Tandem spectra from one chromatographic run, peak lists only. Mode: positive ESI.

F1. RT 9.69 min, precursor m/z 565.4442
98.985 8
227.202 10
241.251 8
265.249 6
280.260 8
282.284 20
299.307 9
310.311 7
311.299 13
349.844 8
395.395 8
402.056 8
544.357 7
548.436 7
562.245 6
562.339 17
562.437 8
562.552 7
563.333 18
563.376 21
563.537 7
565.449 100

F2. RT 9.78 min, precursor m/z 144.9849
121.966 100
131.963 26
144.982 34

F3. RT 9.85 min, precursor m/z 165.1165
83.058 11
123.091 18
124.086 100
125.077 9
148.090 6
165.114 94

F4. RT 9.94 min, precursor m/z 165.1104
83.039 7
83.059 15
84.044 9
124.087 70
125.011 4
125.072 5
125.087 7
126.075 7
137.106 6
147.089 6
148.081 8
165.113 100

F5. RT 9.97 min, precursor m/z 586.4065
190.902 7
214.151 11
226.960 8
240.236 6
280.266 6
286.990 9
300.076 8
317.307 6
338.173 7
339.108 5
350.279 5
420.204 7
420.873 10
461.386 11
517.370 5
525.295 5
543.395 5
547.021 7
564.565 6
583.060 6
583.334 8
583.393 6
583.464 5
584.335 6
584.401 5
586.408 100

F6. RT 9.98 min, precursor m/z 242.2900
107.968 90
171.089 62
172.977 100
175.957 59

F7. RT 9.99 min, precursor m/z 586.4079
132.105 6
152.075 7
170.098 5
227.200 5
243.941 6
249.898 7
261.076 8
268.167 5
284.265 8
289.135 7
291.196 5
408.194 8
417.042 8
479.321 7
551.458 8
558.016 8
581.114 7
582.206 5
582.852 7
583.905 7
586.408 100

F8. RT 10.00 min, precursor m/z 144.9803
85.041 3
121.966 100
131.941 4
131.962 22
144.980 20

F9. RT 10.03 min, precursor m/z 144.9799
121.965 100
131.961 22
144.983 38

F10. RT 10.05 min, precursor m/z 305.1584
87.977 5
91.058 6
151.010 6
155.963 6
168.042 4
169.042 4
170.055 6
191.015 6
212.240 9
244.148 8
303.139 13
303.219 6
305.156 100

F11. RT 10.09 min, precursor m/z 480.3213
85.100 20
90.062 24
98.984 28
107.962 16
124.937 14
158.966 18
243.945 16
311.142 39
312.907 14
324.675 17
351.125 15
376.051 17
399.129 20
435.352 17
436.362 17
438.679 22
464.985 14
478.428 15
480.324 100

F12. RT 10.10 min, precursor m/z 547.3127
227.962 7
243.941 5
297.679 7
298.345 8
479.320 100
480.319 6
481.260 6
519.323 6
529.538 9
544.414 13
545.297 6
545.368 26
545.461 9
545.510 15
547.311 19

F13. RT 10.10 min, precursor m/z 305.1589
91.053 11
147.011 5
158.966 4
190.023 8
212.230 7
213.242 6
218.096 4
259.010 5
303.143 10
305.156 100

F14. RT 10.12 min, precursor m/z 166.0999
98.081 4
108.064 3
110.069 5
124.046 6
124.086 61
125.087 6
138.100 3
139.083 3
148.072 3
148.091 3
149.068 4
149.082 5
150.066 7
150.096 3
166.097 100

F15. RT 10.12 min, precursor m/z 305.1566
104.010 5
137.012 4
159.041 3
168.004 5
168.039 3
169.035 4
170.036 6
171.996 7
188.027 3
190.012 7
212.236 4
237.005 4
287.071 3
303.146 12
305.156 100

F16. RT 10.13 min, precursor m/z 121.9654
83.063 18
121.966 100

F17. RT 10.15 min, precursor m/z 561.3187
81.028 6
124.093 13
125.059 8
126.066 13
126.121 6
136.112 6
191.013 7
238.907 10
239.071 4
280.145 7
282.280 5
286.983 7
325.067 7
327.854 5
422.138 6
428.230 7
475.355 6
504.966 5
513.137 6
515.311 5
528.260 5
555.375 5
558.480 5
558.722 6
559.385 100
559.526 29
561.323 47

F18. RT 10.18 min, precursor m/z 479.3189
90.975 4
98.981 3
124.939 14
142.948 4
158.962 3
177.107 4
230.245 4
311.132 4
312.142 4
313.194 4
350.831 4
355.799 4
459.788 3
472.712 3
476.285 7
479.324 100

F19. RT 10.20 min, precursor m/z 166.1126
81.036 7
83.062 5
107.057 5
107.084 6
108.044 5
123.079 7
124.087 100
125.069 5
125.082 8
148.086 9
149.081 7
149.109 6
151.021 11

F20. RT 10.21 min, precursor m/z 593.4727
200.076 5
205.195 7
227.211 6
280.295 8
283.199 6
311.308 5
386.657 5
471.846 6
477.113 6
525.285 5
526.258 6
590.063 8
590.368 9
590.451 6
590.545 6
590.575 5
591.250 7
591.343 6
591.402 11
591.432 9
593.477 100

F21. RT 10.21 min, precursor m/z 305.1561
91.053 25
151.013 8
168.034 8
190.017 9
191.020 8
212.236 12
219.165 5
240.259 5
263.128 5
303.146 12
303.316 6
305.155 100

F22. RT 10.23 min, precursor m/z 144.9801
87.011 2
103.954 2
121.966 100
131.962 32
133.960 2
144.981 37

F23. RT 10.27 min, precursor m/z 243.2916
85.101 26
158.069 14
204.991 16
226.223 27
243.289 100

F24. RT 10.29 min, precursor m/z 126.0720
84.055 100

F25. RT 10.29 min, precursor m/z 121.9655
103.958 20
121.968 100

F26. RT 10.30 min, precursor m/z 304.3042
91.053 77
104.009 21
155.959 20
168.038 77
190.019 100
191.023 42
202.057 22
212.229 40
215.002 20
247.156 31
258.012 34

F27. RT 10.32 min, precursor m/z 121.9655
121.967 100
122.090 36

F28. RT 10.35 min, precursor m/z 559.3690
124.088 100
217.102 36
279.274 40
293.176 31
469.455 38
477.234 38
490.931 45
515.333 45
516.320 67
556.298 41
556.333 38
556.530 43
557.359 71
557.421 76

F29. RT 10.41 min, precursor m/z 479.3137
98.983 60
124.938 51
311.139 100
422.974 49
436.809 56
477.319 44
477.409 53

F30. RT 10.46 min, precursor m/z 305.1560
91.052 30
145.102 7
147.016 7
155.960 8
159.011 7
168.036 14
170.026 6
190.018 21
190.998 6
212.235 6
213.241 5
214.994 11
234.018 7
239.050 5
245.090 5
258.012 7
289.140 11
302.176 6
303.144 6
305.156 100

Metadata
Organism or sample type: Homo sapiens
MS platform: maXis
Study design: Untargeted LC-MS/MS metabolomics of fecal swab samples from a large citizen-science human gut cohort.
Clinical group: unhealthy (not otherwise specified)
Material: feces
Extract: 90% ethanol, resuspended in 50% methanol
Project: AmericanGut3K dataset
Repository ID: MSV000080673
